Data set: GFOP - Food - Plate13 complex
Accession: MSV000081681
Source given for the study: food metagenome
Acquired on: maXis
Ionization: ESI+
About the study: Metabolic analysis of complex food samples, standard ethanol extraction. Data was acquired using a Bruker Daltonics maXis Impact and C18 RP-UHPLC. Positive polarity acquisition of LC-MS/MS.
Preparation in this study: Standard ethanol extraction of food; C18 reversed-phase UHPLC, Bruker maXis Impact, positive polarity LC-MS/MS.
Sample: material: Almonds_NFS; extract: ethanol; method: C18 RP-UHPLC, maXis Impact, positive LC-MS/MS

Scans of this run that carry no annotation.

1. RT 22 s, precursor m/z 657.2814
183.086=1.000,182.081=0.328,129.053=0.289,165.075=0.279,165.056=0.226,147.065=0.213,133.085=0.164,151.095=0.142,115.076=0.137,136.076=0.107,184.089=0.075,111.044=0.047,348.119=0.043,137.047=0.043

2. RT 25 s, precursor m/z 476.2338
132.101=1.000,86.097=0.409,183.087=0.162,129.054=0.139,165.075=0.103,133.105=0.085,159.025=0.085,145.049=0.061,85.031=0.052,115.075=0.047,147.063=0.045,291.066=0.044,163.061=0.034,111.044=0.031

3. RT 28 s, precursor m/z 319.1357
319.135=1.000,317.120=0.107,157.083=0.056,141.045=0.024,186.063=0.020,205.065=0.014

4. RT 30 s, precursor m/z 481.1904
481.190=1.000,319.136=0.284,479.139=0.046,479.220=0.044,301.126=0.041

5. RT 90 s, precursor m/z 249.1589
249.159=1.000,190.146=0.161,149.108=0.102,129.062=0.035

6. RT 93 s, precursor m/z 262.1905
262.191=1.000,190.146=0.108,149.110=0.066,189.135=0.049,217.167=0.040,151.121=0.026,191.153=0.020

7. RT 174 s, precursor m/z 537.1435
241.038=1.000,223.028=0.517,371.080=0.437,259.048=0.204,205.018=0.147,389.091=0.098,242.042=0.087,372.083=0.085,224.032=0.057,260.052=0.029,390.093=0.023,206.021=0.022

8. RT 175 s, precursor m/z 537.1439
241.038=1.000,223.027=0.530,371.080=0.394,259.049=0.250,205.017=0.168,242.040=0.107,389.089=0.101,372.085=0.073,224.031=0.056,260.051=0.033

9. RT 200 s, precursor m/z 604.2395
310.144=1.000,604.240=0.620,311.147=0.147,312.150=0.039

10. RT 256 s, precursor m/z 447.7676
133.085=1.000,89.060=0.541,184.073=0.531,177.112=0.440,144.077=0.274,218.095=0.170,287.053=0.136,285.078=0.122,284.140=0.118

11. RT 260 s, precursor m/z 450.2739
184.073=1.000,104.107=0.165,124.998=0.106,133.086=0.066,124.081=0.064,185.075=0.063,184.040=0.057,89.059=0.037

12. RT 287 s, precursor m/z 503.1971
422.171=1.000,422.671=0.577,263.060=0.262,279.037=0.251,272.064=0.250,399.170=0.211,261.028=0.156,423.171=0.149,503.199=0.118,184.075=0.098,255.212=0.087,321.050=0.084,431.178=0.084,219.018=0.084

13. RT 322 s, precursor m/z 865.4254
495.347=1.000,496.351=0.353,862.390=0.238,861.389=0.167,863.403=0.096,513.359=0.076,497.350=0.070,375.050=0.058,686.363=0.048,514.365=0.036,417.316=0.033,685.350=0.032,510.326=0.032,435.330=0.029

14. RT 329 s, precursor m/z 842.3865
453.337=1.000,454.340=0.302,471.348=0.227,669.362=0.175,375.054=0.129,647.379=0.082,511.339=0.071,472.350=0.064,670.366=0.051,493.330=0.049,455.342=0.042,435.327=0.026,648.382=0.022

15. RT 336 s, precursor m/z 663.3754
469.333=1.000,451.321=0.322,470.336=0.316,622.030=0.154,452.321=0.117,141.017=0.096,439.325=0.092,487.342=0.086,471.336=0.060,433.312=0.044,175.149=0.040,405.317=0.035,488.341=0.032,623.032=0.031

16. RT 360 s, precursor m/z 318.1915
209.151=1.000,113.060=0.611,114.064=0.065,127.074=0.045,139.068=0.028,210.154=0.027

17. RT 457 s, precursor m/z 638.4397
184.073=1.000,638.445=0.101,185.077=0.057,124.998=0.026,291.229=0.020

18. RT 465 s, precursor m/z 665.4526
184.073=1.000,665.452=0.131,663.468=0.103,185.077=0.058,622.029=0.032

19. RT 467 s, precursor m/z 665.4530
184.073=1.000,663.465=0.712,622.034=0.214,665.453=0.109,185.075=0.079,623.035=0.026,414.204=0.022,185.038=0.021

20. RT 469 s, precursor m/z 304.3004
304.300=1.000,80.050=0.107

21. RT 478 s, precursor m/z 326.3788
326.378=1.000,186.218=0.234

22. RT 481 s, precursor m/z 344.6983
247.085=1.000,229.075=0.514,163.016=0.233,184.074=0.197,211.065=0.181,217.074=0.161,124.998=0.121,86.097=0.110,181.029=0.104,248.087=0.068,199.065=0.059,185.047=0.048,201.072=0.047,230.076=0.044

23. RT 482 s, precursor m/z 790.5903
133.085=1.000,177.112=0.496,613.346=0.449,672.424=0.408,591.357=0.362,184.072=0.338,790.593=0.301,89.061=0.239,673.427=0.196,614.352=0.168,489.354=0.161,131.069=0.128,221.136=0.127,592.364=0.121

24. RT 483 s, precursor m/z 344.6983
247.086=1.000,229.076=0.411,125.001=0.196,163.014=0.184,184.072=0.170,211.062=0.152,217.075=0.150,86.097=0.123,248.086=0.093,230.076=0.054,183.075=0.052,199.063=0.051,201.082=0.051,185.048=0.045

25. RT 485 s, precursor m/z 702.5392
133.085=1.000,177.110=0.693,89.061=0.517,184.073=0.431,503.311=0.354,517.387=0.316,702.529=0.214,643.355=0.202,700.440=0.196,221.140=0.182,641.380=0.162,642.375=0.161,504.308=0.153,146.978=0.135

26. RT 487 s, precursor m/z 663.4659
663.464=1.000,184.073=0.677,622.027=0.144,309.285=0.042

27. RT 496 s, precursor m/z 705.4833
184.073=1.000,519.368=0.458,643.360=0.359,705.482=0.179,520.371=0.175,702.437=0.145,644.362=0.141,703.436=0.089,146.982=0.052,645.364=0.042,185.076=0.040,521.372=0.037,497.388=0.028,124.998=0.026

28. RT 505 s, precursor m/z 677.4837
677.483=1.000,184.073=0.218,185.072=0.013,133.085=0.013,125.001=0.006,177.114=0.006

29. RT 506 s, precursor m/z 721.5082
721.510=1.000,184.073=0.050

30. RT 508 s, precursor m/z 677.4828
184.073=1.000,677.483=0.255,185.076=0.054,495.403=0.024

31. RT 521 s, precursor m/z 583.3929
583.392=1.000,580.351=0.085,580.851=0.058,447.299=0.049

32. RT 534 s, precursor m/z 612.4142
612.415=1.000,447.291=0.063,389.254=0.043

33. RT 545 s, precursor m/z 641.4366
641.436=1.000,175.135=0.053

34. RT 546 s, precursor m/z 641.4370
641.435=1.000,447.292=0.071,505.333=0.039,303.147=0.029

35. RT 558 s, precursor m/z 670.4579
670.458=1.000,622.030=0.058,447.301=0.055,313.200=0.038,389.245=0.037

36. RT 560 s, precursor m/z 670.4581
670.456=1.000,505.328=0.051,447.298=0.049,622.028=0.046,389.260=0.043,117.092=0.037

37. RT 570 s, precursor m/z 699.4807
699.476=1.000,184.073=0.092,563.381=0.062,447.291=0.056,117.091=0.050,529.175=0.050

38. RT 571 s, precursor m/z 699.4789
699.480=1.000,505.331=0.044,367.122=0.041,447.286=0.038

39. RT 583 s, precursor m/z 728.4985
728.500=1.000,184.075=0.093

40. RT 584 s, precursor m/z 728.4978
728.498=1.000,184.074=0.113,447.292=0.043

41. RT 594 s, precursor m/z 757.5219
757.522=1.000,184.074=0.537,215.150=0.058,679.458=0.052,185.081=0.047,447.296=0.040

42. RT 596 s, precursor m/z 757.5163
757.520=1.000,184.074=0.506,621.429=0.040,447.291=0.035

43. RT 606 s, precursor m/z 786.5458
786.542=1.000,184.074=0.738,603.536=0.101,605.551=0.085,284.816=0.060,679.479=0.044,185.072=0.040,737.497=0.039

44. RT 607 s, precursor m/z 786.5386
786.539=1.000,184.073=0.745,603.543=0.084,605.550=0.063,157.105=0.038,367.121=0.034

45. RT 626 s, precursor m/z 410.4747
410.474=1.000,184.073=0.131,264.269=0.117

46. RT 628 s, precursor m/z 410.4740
410.473=1.000,184.072=0.117,264.266=0.032

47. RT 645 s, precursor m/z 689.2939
521.381=1.000,522.386=0.317,355.283=0.134,377.267=0.108,327.254=0.085,523.390=0.082,349.235=0.051,356.287=0.037,127.113=0.028,378.270=0.024

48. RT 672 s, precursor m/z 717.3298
549.413=1.000,550.417=0.290,355.284=0.106,377.267=0.089,383.317=0.077,551.420=0.051,356.292=0.047,405.301=0.036,155.140=0.028,549.327=0.025,378.271=0.023

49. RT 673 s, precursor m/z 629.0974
629.096=1.000,496.327=0.046

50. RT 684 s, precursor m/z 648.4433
648.440=1.000,505.332=0.039

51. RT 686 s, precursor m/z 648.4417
648.441=1.000,447.293=0.047,467.315=0.033,380.239=0.031

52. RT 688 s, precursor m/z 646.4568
438.292=1.000,394.241=0.933

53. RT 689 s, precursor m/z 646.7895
447.307=1.000,632.081=0.962,380.234=0.950

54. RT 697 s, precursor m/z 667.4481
667.450=1.000,591.374=0.060,664.462=0.060

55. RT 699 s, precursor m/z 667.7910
667.787=1.000,651.440=0.064,475.284=0.046,649.412=0.043,496.328=0.041,467.314=0.040

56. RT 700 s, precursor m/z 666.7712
666.773=1.000,651.766=0.106,380.257=0.063,438.290=0.060,591.377=0.060,652.106=0.058

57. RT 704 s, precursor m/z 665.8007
603.404=1.000,371.236=0.863,651.430=0.863,651.775=0.842,467.314=0.800

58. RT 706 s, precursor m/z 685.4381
685.438=1.000,683.444=0.015

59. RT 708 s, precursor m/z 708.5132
551.331=1.000,607.393=0.957,663.454=0.837,495.266=0.615,664.458=0.408,608.396=0.405,552.333=0.312,496.271=0.217,439.203=0.134,609.400=0.110,665.464=0.102,553.336=0.056,497.275=0.052,708.506=0.038

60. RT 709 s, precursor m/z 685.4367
685.436=1.000

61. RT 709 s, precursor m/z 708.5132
607.392=1.000,663.454=0.862,551.330=0.859,495.267=0.704,608.393=0.399,664.460=0.385,552.333=0.374,496.270=0.205,609.396=0.107,439.205=0.091,665.464=0.073,553.336=0.068,708.519=0.037,497.274=0.035

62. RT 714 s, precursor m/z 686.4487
686.451=1.000,670.780=0.074,591.364=0.047,671.123=0.047,510.331=0.042,683.442=0.040,671.461=0.032,684.441=0.031

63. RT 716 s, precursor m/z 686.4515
686.450=1.000,670.772=0.052,475.294=0.040,481.308=0.039,409.270=0.030,671.119=0.030

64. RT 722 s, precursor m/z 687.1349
687.135=1.000,685.439=0.429,505.335=0.048

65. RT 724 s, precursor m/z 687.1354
687.136=1.000,685.434=0.445,615.497=0.056

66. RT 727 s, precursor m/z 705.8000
705.797=1.000,641.507=0.109,703.555=0.094,690.458=0.092,702.529=0.054,663.461=0.051

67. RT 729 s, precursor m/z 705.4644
705.463=1.000,641.511=0.213,690.466=0.106,663.446=0.086,475.294=0.075,642.522=0.068,690.791=0.062

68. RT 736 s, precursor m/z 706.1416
706.142=1.000,703.544=0.336,690.145=0.129,704.537=0.129,447.274=0.090,690.464=0.079

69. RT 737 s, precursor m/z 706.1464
706.146=1.000,703.551=0.178,704.541=0.099,321.242=0.068

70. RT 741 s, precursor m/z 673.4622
605.473=1.000,606.478=0.368,383.316=0.164,405.297=0.135,607.482=0.063,608.479=0.049

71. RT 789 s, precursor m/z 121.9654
83.062=1.000,107.064=0.666,77.038=0.311

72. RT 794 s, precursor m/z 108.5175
97.010=1.000,57.939=0.767,99.949=0.700,101.946=0.688,88.005=0.589,90.948=0.348,106.016=0.344
